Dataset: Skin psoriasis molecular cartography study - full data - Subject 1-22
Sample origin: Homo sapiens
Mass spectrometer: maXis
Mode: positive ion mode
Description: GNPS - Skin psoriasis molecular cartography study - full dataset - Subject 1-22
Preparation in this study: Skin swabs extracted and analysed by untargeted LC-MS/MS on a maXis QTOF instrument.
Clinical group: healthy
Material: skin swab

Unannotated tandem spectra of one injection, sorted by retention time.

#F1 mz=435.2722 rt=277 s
ProductMz,Int.
97.0641,29
123.0824,42
179.1460,42
181.0500,33
197.1203,29
219.1735,40
225.1360,31
249.1478,59
267.0814,35
269.2235,51
278.0923,28
291.0747,31
305.1741,33
307.1509,46
321.1665,31
388.3052,31
417.2594,39
424.1812,31
433.1514,28
433.2015,49
433.2558,136
435.2708,1000

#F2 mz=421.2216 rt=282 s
ProductMz,Int.
123.0446,128
125.0035,130
139.0730,121
139.1099,92
167.0679,112
177.0982,211
187.1078,110
209.1475,83
211.1039,94
214.0389,128
233.1132,536
243.0148,155
276.1606,87
285.0618,119
295.1167,128
306.1858,85
322.1196,137
331.2092,108
417.8806,90
419.2340,126
419.2874,305
421.2214,1000

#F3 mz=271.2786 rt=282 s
ProductMz,Int.
91.0581,97
143.1093,74
169.0902,103
191.1055,76
212.0869,74
230.1416,51
235.1590,82
240.2301,1000
240.8701,51
241.2365,131
242.2383,33
254.2442,70
271.2758,672

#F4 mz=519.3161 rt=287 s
ProductMz,Int.
95.0167,210
189.1163,241
199.1386,189
203.1034,189
223.0991,219
245.1389,290
250.1681,201
291.1187,213
310.1250,192
315.1581,189
337.1988,201
345.2136,201
347.1866,277
359.1976,384
387.2265,296
463.2420,207
483.2625,198
499.3029,253
501.3035,189
517.2875,534
517.3472,250
519.3094,1000

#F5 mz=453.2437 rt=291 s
ProductMz,Int.
141.1263,121
177.1316,135
181.0681,117
183.1046,233
201.1311,157
234.1687,132
237.0765,108
238.1239,204
265.1602,128
281.1983,112
326.1774,112
331.2303,137
351.1691,123
351.2115,155
369.2155,105
408.2090,108
419.2747,126
419.3200,130
435.3335,121
451.2220,148
451.2640,558
453.2501,1000

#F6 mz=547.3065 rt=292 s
ProductMz,Int.
83.0518,353
207.1073,353
213.1091,1000
227.1292,418
231.1248,607
233.1166,348
245.1362,592
265.1426,353
299.1617,388
299.1764,343
321.1911,358
330.1717,373
355.2164,507
359.2055,443
387.1974,1000
511.2859,916
512.3261,498
529.3041,736
530.2985,761
531.2914,393
545.2657,403
545.3055,408

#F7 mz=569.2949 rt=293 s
ProductMz,Int.
99.0483,62
141.0916,52
153.0835,58
167.0664,62
181.0826,75
197.0668,62
219.1064,56
223.0942,52
245.1431,65
381.1870,106
387.1618,67
397.2167,92
407.2518,66
409.1750,60
409.2220,58
415.2266,54
423.2019,94
446.1604,54
566.3713,73
567.2942,62
567.3517,154
569.2892,1000

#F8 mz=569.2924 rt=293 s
ProductMz,Int.
135.1229,101
171.0995,117
203.1304,114
207.1046,151
219.1335,87
223.0935,107
241.1340,90
251.1702,118
263.0934,92
267.1765,97
348.2136,104
365.2329,114
381.1939,210
409.1659,224
409.2154,137
487.2875,89
517.3310,100
534.3057,90
534.3400,98
535.3242,100
567.3157,280
569.2977,1000

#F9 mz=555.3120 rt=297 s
ProductMz,Int.
75.0459,105
107.0877,103
123.1214,102
157.0779,97
179.1117,105
211.0971,114
217.1375,99
221.1557,90
247.1833,100
249.1181,96
269.1894,94
277.1801,108
277.2273,114
293.1344,121
357.2007,105
367.2141,120
395.2079,315
406.2185,109
424.0988,93
538.3610,91
553.2590,237
555.3179,1000

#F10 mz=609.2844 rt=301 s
ProductMz,Int.
99.0443,74
137.1329,89
171.1094,76
175.1136,89
177.1227,98
211.1370,116
213.1095,86
272.2504,97
325.1263,87
343.2189,87
382.1897,82
391.2086,108
395.2447,90
399.2417,104
423.1984,166
435.2068,78
588.9624,80
589.3262,93
590.3316,78
593.3236,89
607.3247,231
609.2858,1000

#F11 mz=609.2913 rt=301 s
ProductMz,Int.
95.0526,111
99.0819,91
109.0681,99
139.0779,81
139.1119,99
171.1157,86
189.1058,89
213.1228,109
225.1016,93
227.1277,85
233.0733,79
279.2227,90
319.2044,104
369.2168,100
391.2206,83
400.2371,84
423.2000,100
435.1972,78
441.2238,98
607.2781,85
607.3405,213
609.2880,1000

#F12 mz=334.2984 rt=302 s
ProductMz,Int.
85.0647,934
93.0711,583
95.0468,583
99.0488,725
107.0755,846
133.0940,506
155.1127,528
166.0784,813
179.0745,637
213.1658,901
223.0893,692
235.0825,703
235.1726,516
239.1602,725
253.1675,583
280.2723,1000
298.2063,594
314.2575,561
315.2873,516
316.1400,495
316.2860,791
317.2140,495

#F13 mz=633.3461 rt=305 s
ProductMz,Int.
95.0935,270
187.0517,256
189.1090,319
199.0751,276
211.1385,276
227.1266,1000
229.1461,365
351.1698,259
351.2108,325
397.2164,276
398.2217,282
399.2358,744
400.2368,276
415.2346,727
416.2372,270
427.2296,285
427.2501,276
445.2421,698
569.3375,385
570.3258,250
615.3371,325
631.3195,264

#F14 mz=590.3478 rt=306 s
ProductMz,Int.
153.0934,258
169.0869,219
171.0990,226
187.0922,254
189.1191,223
227.1289,1000
227.1659,268
231.1415,233
245.1380,247
266.1158,254
311.1863,240
321.2200,240
364.1862,261
381.2386,383
385.2180,345
413.2171,352
414.2226,432
555.3151,428
573.3425,516
574.3265,310
588.3214,261
590.3466,310

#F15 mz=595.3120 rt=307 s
ProductMz,Int.
143.1017,54
161.0965,69
175.1296,48
179.1099,52
185.0887,56
222.1084,49
245.1376,86
271.1259,47
279.2192,49
284.1198,49
325.2197,58
373.1975,47
383.1687,47
388.2661,47
409.2268,87
541.3543,48
557.2531,46
561.2953,61
577.3306,48
593.2980,71
593.3512,114
595.3110,1000

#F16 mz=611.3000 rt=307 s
ProductMz,Int.
107.0852,28
149.0982,27
161.0866,27
181.1227,36
193.0845,31
211.0922,27
213.1108,42
216.1520,27
223.1374,27
227.1275,128
229.1230,30
245.1574,30
261.2195,27
292.1890,29
423.1953,99
437.2168,70
523.3480,31
570.3610,27
609.2905,51
609.3302,29
609.3770,48
611.3038,1000

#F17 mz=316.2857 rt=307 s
ProductMz,Int.
111.1211,231
155.1502,97
160.1221,122
207.1805,144
210.9938,122
222.0729,50
236.1296,136
245.2344,214
246.0769,78
251.1951,144
255.2497,225
263.2291,100
279.2432,144
298.2939,128
299.2502,136
299.2671,153
301.2028,136
316.2880,1000

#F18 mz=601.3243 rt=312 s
ProductMz,Int.
139.1155,97
153.0900,191
169.0821,142
189.1109,108
201.1773,89
227.1295,591
228.1316,174
273.1360,123
396.2331,95
397.2206,234
413.2193,902
414.2240,104
415.2264,269
439.3127,91
564.3104,107
581.3019,139
583.3096,1000
584.3107,368
585.3198,165
585.3516,89
598.3403,88
601.3234,173

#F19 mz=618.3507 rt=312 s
ProductMz,Int.
99.0438,352
187.0957,584
189.1107,420
227.1292,785
245.1380,420
246.9264,365
274.9338,543
302.1793,343
317.1775,375
347.1816,466
349.9816,484
351.9661,420
373.1836,379
396.9606,333
397.2205,543
413.2227,1000
415.9764,420
539.9962,333
565.3034,375
583.3093,648
584.3060,457
618.3580,388

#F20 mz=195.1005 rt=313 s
ProductMz,Int.
116.0014,149
149.0624,68
167.0681,945
168.0761,464
179.0992,221
195.0992,1000

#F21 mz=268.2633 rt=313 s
ProductMz,Int.
147.1147,71
166.1725,60
178.0599,74
185.0732,71
199.0542,51
238.2493,45
250.2610,64
268.2604,1000

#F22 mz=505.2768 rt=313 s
ProductMz,Int.
95.0857,67
143.1022,62
149.0963,70
163.1101,80
223.1299,79
250.1120,57
265.1955,86
287.1276,71
295.1498,74
299.1459,57
303.1817,59
317.1704,568
318.1729,78
333.2051,71
339.2109,75
349.1795,83
387.2476,64
473.1957,62
489.2231,71
503.2879,195
503.3317,87
505.2770,1000

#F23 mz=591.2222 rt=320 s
ProductMz,Int.
125.0965,226
137.0570,640
151.1120,211
167.1014,217
173.1316,226
175.1116,369
189.0909,846
191.1076,197
202.1607,217
203.1082,591
208.0661,309
209.1109,203
209.1499,312
227.1288,660
247.0607,1000
265.0739,506
307.1656,217
327.1562,526
393.2418,229
407.2104,269
415.2333,209
591.2291,214

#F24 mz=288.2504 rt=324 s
ProductMz,Int.
106.0831,198
137.0932,191
197.1273,234
206.1461,139
211.1240,125
211.1999,396
217.2024,102
223.1240,211
226.2179,1000
246.0640,158
249.0684,149
252.1995,178
265.7405,79
266.8171,53
268.8785,139
269.2054,198
270.2799,261

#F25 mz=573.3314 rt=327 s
ProductMz,Int.
171.1014,419
188.0235,286
189.1179,278
227.1304,1000
245.1357,611
265.1690,350
267.0883,291
295.2271,291
349.1974,291
367.2036,269
369.2317,423
379.2546,346
379.2883,312
385.2231,709
386.2337,432
397.2168,299
401.2051,265
415.2231,312
537.3294,316
537.3859,286
555.3115,654
555.3841,278

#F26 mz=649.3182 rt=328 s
ProductMz,Int.
157.1087,57
177.0859,47
192.1062,51
193.1225,50
204.1464,43
205.1220,42
217.1389,54
221.0317,49
245.1621,45
249.1149,65
323.2162,56
357.2114,42
374.2124,47
389.2042,53
423.2095,50
461.2136,69
469.2379,47
517.2083,45
631.3531,49
647.3553,75
647.4175,125
649.3212,1000

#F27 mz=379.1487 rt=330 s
ProductMz,Int.
93.0712,902
109.1008,556
137.0937,617
161.0926,519
185.9783,741
199.0197,988
199.1430,679
207.1441,655
209.0239,519
211.1342,692
227.1324,494
231.1402,568
234.1171,692
259.2031,506
263.0794,568
292.1351,803
293.0683,481
308.1953,642
343.2451,605
345.2059,766
361.2760,543
377.2267,1000

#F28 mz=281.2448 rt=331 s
ProductMz,Int.
97.1035,493
111.1111,471
125.0999,384
133.1050,551
149.0251,391
149.1338,609
163.1471,333
165.1355,435
181.1179,362
187.1083,384
203.1740,667
218.9843,507
221.0785,391
245.2350,333
246.2267,428
250.1213,348
252.2689,435
263.1661,551
263.2433,688
264.2602,478
265.2443,594
281.2447,1000

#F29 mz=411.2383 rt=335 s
ProductMz,Int.
97.1047,62
107.0876,98
123.0835,72
125.0982,105
147.0783,78
169.1185,60
176.0331,98
183.0995,72
189.1267,82
203.1837,66
247.1649,86
249.1525,73
257.0417,81
270.2206,109
273.1401,85
328.1823,70
378.2314,81
391.2613,101
393.2633,121
409.2113,59
409.2516,96
411.2358,1000

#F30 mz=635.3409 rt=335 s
ProductMz,Int.
89.0587,77
159.0833,89
211.1367,94
240.1502,75
249.1119,186
289.1381,83
309.1987,81
343.1663,85
349.1976,80
359.2601,96
409.2191,213
415.2565,106
419.2090,77
471.2663,77
475.2342,77
523.3394,80
537.2567,106
593.0026,79
615.3666,86
617.3950,96
633.3467,236
635.3455,1000

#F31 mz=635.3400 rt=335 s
ProductMz,Int.
115.0539,46
134.1017,49
141.0835,46
145.1205,46
183.0678,46
191.1325,49
217.1380,46
247.1504,57
249.1098,82
253.1432,43
265.2200,53
287.1638,49
352.2492,49
371.1730,45
423.2800,44
475.2360,71
476.2244,43
575.3728,56
617.3335,52
632.4127,48
633.3560,107
635.3444,1000

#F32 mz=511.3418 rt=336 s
ProductMz,Int.
108.0604,60
183.1001,106
205.1264,72
209.1194,107
235.2036,74
245.1672,87
259.1672,65
275.1595,83
276.1136,71
287.0211,60
307.1872,96
332.1604,91
356.2718,70
373.2133,64
375.1919,71
411.2613,83
414.1336,75
451.3084,64
477.3335,76
495.3569,60
509.3318,74
511.3403,1000

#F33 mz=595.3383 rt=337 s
ProductMz,Int.
99.0410,672
109.0323,528
150.1053,616
223.1506,464
241.1481,512
245.1407,736
255.1672,520
274.1833,608
281.1111,624
323.1812,464
345.2281,512
391.2480,728
396.2660,568
405.2202,512
405.2663,480
425.2244,528
425.2992,464
435.2256,480
473.3212,568
484.2639,552
537.2675,480
593.3164,1000

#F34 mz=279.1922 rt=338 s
ProductMz,Int.
151.1082,164
163.1070,148
199.1893,48
233.1889,180
238.2516,153
244.2065,188
245.1537,220
245.2238,111
261.2314,177
262.1935,85
264.0898,182
275.1758,85
279.1915,1000

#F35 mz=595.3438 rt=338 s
ProductMz,Int.
87.0616,177
101.0573,113
107.0914,152
161.1050,111
165.0863,197
165.1272,125
203.1253,113
210.1525,138
220.0321,130
227.1631,193
227.1996,140
275.2109,109
321.1648,115
338.2250,119
339.1434,132
365.1864,128
409.2143,177
410.2244,142
475.3257,126
552.8727,113
593.3315,156
595.3477,1000

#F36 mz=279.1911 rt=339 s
ProductMz,Int.
120.8317,45
125.0999,226
163.1472,63
165.0473,143
219.1696,110
239.1307,138
245.2295,85
260.2263,201
279.1891,1000

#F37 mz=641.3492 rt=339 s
ProductMz,Int.
125.0914,97
165.0895,108
193.1158,90
209.1156,109
209.1617,161
212.1544,83
227.1270,1000
228.1309,135
283.0817,108
331.1578,86
397.2274,455
415.2275,346
435.2358,84
453.2465,626
454.2408,154
603.3690,96
607.3748,87
621.3995,124
623.3414,567
624.3344,119
625.4118,95
639.3645,228

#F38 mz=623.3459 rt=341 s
ProductMz,Int.
227.9282,58
246.9266,67
247.1295,46
267.9370,57
269.9428,42
274.9344,51
288.9333,44
351.9669,57
352.9470,57
353.9560,43
371.9608,52
373.9656,53
393.9775,71
455.9851,72
476.0015,105
477.9894,52
540.0023,125
620.3906,44
621.3187,70
621.3646,91
621.4044,105
623.3402,1000

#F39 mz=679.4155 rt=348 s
ProductMz,Int.
95.0497,41
149.0960,31
191.1112,35
213.1174,33
221.1255,33
245.1518,30
247.1390,31
249.1470,50
265.1623,33
320.1905,40
321.1792,36
365.1926,31
465.2162,30
491.3127,120
492.3137,75
658.4490,33
661.3896,37
676.4115,30
676.4641,42
677.3724,158
677.4556,30
679.4187,1000

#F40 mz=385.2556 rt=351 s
ProductMz,Int.
85.0354,75
123.0811,70
139.1103,82
143.0875,136
147.1127,75
161.1265,77
204.1818,141
209.1547,80
229.1854,72
249.1504,69
266.2235,118
283.2649,83
302.0962,77
307.1479,77
311.2678,85
327.0870,82
339.2088,70
349.2468,173
365.2074,95
367.2199,141
383.2719,114
385.2537,1000

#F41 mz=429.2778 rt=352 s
ProductMz,Int.
132.1013,83
147.1214,101
151.1116,59
159.1108,59
167.1112,75
183.0985,63
189.1116,71
193.0892,87
205.1196,70
235.1795,94
240.0593,70
245.0670,97
254.1495,77
265.1782,60
275.0905,66
289.2636,67
293.2202,58
299.2331,68
355.2654,64
394.2782,74
412.3587,64
429.2834,1000

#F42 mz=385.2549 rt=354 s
ProductMz,Int.
93.0688,57
109.0990,50
111.0803,52
142.1707,50
157.1015,104
215.1433,33
229.0936,54
229.1540,52
251.1207,37
278.1049,33
279.0521,56
286.1970,36
299.1078,51
305.0616,32
343.1639,52
343.2238,35
351.1799,38
367.2066,35
369.3168,54
372.1948,49
383.3081,48
385.2547,1000

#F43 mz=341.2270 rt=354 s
ProductMz,Int.
107.0805,34
133.1000,109
141.1252,111
183.1420,79
189.1651,136
241.1142,145
269.1408,106
283.1933,109
290.2232,81
297.2025,102
307.2584,94
323.2196,113
323.2571,79
325.1418,102
337.3494,66
339.0916,145
341.2234,1000

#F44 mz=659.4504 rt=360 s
ProductMz,Int.
181.1232,345
197.1306,325
204.1165,471
209.1542,427
235.1169,317
239.1445,480
242.1606,390
256.1834,504
365.2162,309
383.2093,358
425.2521,305
455.3323,309
465.2968,309
470.2765,317
485.2908,553
486.2950,305
623.4354,1000
624.4237,374
641.4339,947
642.4382,317
657.3970,423
659.4535,402

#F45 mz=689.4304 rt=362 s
ProductMz,Int.
135.0787,174
175.1457,161
209.1525,272
223.1527,227
227.1238,190
257.1530,297
361.2042,157
441.3029,150
447.2886,170
465.2990,507
466.3075,160
483.3079,1000
484.3099,170
501.3237,256
503.3371,177
626.4156,156
653.4177,256
654.4080,167
669.4146,151
671.4193,682
672.4192,400
687.3956,467

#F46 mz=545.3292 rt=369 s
ProductMz,Int.
93.0712,154
95.0846,326
161.1341,271
175.0963,352
189.1085,179
201.1556,184
213.1113,349
214.1173,232
227.1277,545
228.1326,239
291.2024,232
355.2466,177
357.2244,547
358.2235,260
371.2405,625
372.2388,163
383.2048,414
401.2156,1000
527.3256,536
528.3264,508
528.3641,156
529.3314,202

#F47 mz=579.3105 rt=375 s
ProductMz,Int.
106.0756,117
165.0530,108
225.1430,101
227.1256,154
236.1269,101
239.1024,104
264.1303,126
305.1685,117
353.1385,137
393.2211,152
393.2877,106
402.2589,126
415.2283,134
419.2651,157
435.1908,112
436.1979,112
521.2168,123
575.5427,101
576.3112,154
576.3408,137
577.3453,388
579.3164,1000

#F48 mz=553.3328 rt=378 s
ProductMz,Int.
99.0795,56
161.0994,57
165.0916,94
177.0895,63
183.0970,58
227.1970,86
229.1553,61
230.1152,69
349.1906,70
354.1895,76
397.2286,116
409.2202,113
451.3245,72
515.3392,58
519.3387,69
536.3310,80
539.3200,57
539.3611,65
550.3564,67
551.3082,68
551.4005,88
553.3340,1000

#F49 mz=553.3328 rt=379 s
ProductMz,Int.
111.0685,69
141.0922,60
163.0760,49
170.1043,61
171.0959,55
173.1434,75
176.1109,74
187.1446,50
195.1067,62
211.0936,75
211.1297,60
225.1247,58
246.1433,49
291.1914,79
310.1146,54
343.2420,115
393.2064,75
409.2166,92
550.3369,57
551.3134,80
551.3418,102
553.3358,1000

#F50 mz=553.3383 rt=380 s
ProductMz,Int.
123.0807,76
131.0879,73
152.0867,90
159.1008,81
175.1467,68
231.0514,69
249.1774,67
251.2285,81
292.2326,74
307.1903,67
335.1176,71
337.1932,79
343.2383,103
349.2323,81
376.2159,69
397.2355,83
409.2215,142
496.3276,69
537.3544,71
551.3002,74
551.3615,161
553.3319,1000

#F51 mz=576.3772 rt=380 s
ProductMz,Int.
85.0660,141
125.0947,214
133.0839,114
189.1097,244
205.0760,135
227.1286,747
245.1385,114
269.1815,125
337.1982,120
371.2417,868
372.2389,228
397.2213,1000
415.2312,501
497.3263,120
499.3349,305
520.3474,116
541.3436,425
542.3397,193
561.3885,114
573.3337,162
574.3732,209
576.3748,278

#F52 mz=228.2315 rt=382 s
ProductMz,Int.
97.0994,51
186.9622,52
211.1333,46
228.2337,1000

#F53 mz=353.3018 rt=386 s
ProductMz,Int.
97.1052,482
98.1048,278
131.0833,218
163.1175,250
173.1389,352
183.1370,310
217.1253,181
245.1964,287
290.1871,255
291.2647,171
297.2507,208
309.2803,171
313.2932,185
317.2489,232
317.2861,301
331.3020,769
332.3050,440
334.2785,319
335.3000,1000
336.3006,278
337.2766,352
349.3128,255

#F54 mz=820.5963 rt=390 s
ProductMz,Int.
89.0559,82
133.0861,77
155.0761,83
177.1054,156
193.0979,78
221.1317,112
247.1708,136
249.1174,78
309.2009,83
324.1873,77
327.1653,75
516.3205,95
541.3563,85
595.3068,87
787.5106,102
789.4548,76
803.4849,111
817.4614,75
817.5084,179
818.4402,100
818.5941,110
820.5952,1000

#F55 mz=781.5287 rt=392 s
ProductMz,Int.
135.1021,25
137.1286,24
167.1039,23
184.0712,37
223.9293,23
227.1424,40
241.1981,20
243.0289,28
258.2383,24
299.0475,21
321.1581,21
337.9742,20
367.0566,23
449.2456,20
471.3147,21
509.2362,23
521.3772,39
778.5881,28
779.4045,76
779.4571,58
779.5585,25
781.5272,1000

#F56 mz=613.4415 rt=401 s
ProductMz,Int.
89.0575,281
93.0678,250
131.0773,206
133.0843,188
137.1351,373
161.1344,155
177.1142,186
181.1203,204
227.1264,229
229.1619,240
229.2069,148
257.1536,250
263.1670,148
435.3332,363
436.3357,149
442.3015,173
453.3391,337
454.3624,157
595.4359,1000
596.4543,250
611.4121,191
613.4419,472

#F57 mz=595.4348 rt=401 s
ProductMz,Int.
99.0458,234
101.0551,220
111.0819,263
163.1180,194
183.1212,231
185.0983,263
199.1474,422
227.1320,439
257.1198,197
283.2608,202
284.2814,217
333.1792,208
335.2440,243
372.2396,191
409.2600,211
437.3345,205
453.2581,292
578.4263,407
579.4374,228
593.3632,387
593.4101,231
595.4374,1000

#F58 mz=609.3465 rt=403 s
ProductMz,Int.
89.0565,89
91.0556,85
133.0856,115
157.1126,97
166.0912,117
177.0863,124
183.1082,88
185.1352,82
215.1825,111
263.1807,84
267.1573,80
283.2630,548
284.2671,161
411.3658,91
419.3269,152
421.2376,92
525.2973,110
555.6501,89
595.4301,87
606.4113,140
607.3806,129
609.3466,1000

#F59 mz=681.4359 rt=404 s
ProductMz,Int.
89.0590,10
104.1106,10
133.0839,16
184.0714,31
199.0998,10
221.1531,10
224.1277,11
227.1307,13
239.1286,9
251.1952,9
283.2619,44
284.2686,22
367.2623,10
493.3271,26
635.4064,12
663.4031,24
665.3808,11
665.4321,10
666.4532,10
679.4147,38
679.4404,44
681.4344,1000

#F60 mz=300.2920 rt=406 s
ProductMz,Int.
95.0904,1000
97.0995,595
137.1321,690
139.1740,238
143.1064,774
162.1402,1000
171.1376,619
183.1758,595
195.1701,547
199.0948,452
212.1699,357
241.2412,440
245.2343,988
264.2364,595
265.2619,690
281.2395,547
282.2856,440
283.1841,726
285.2686,476
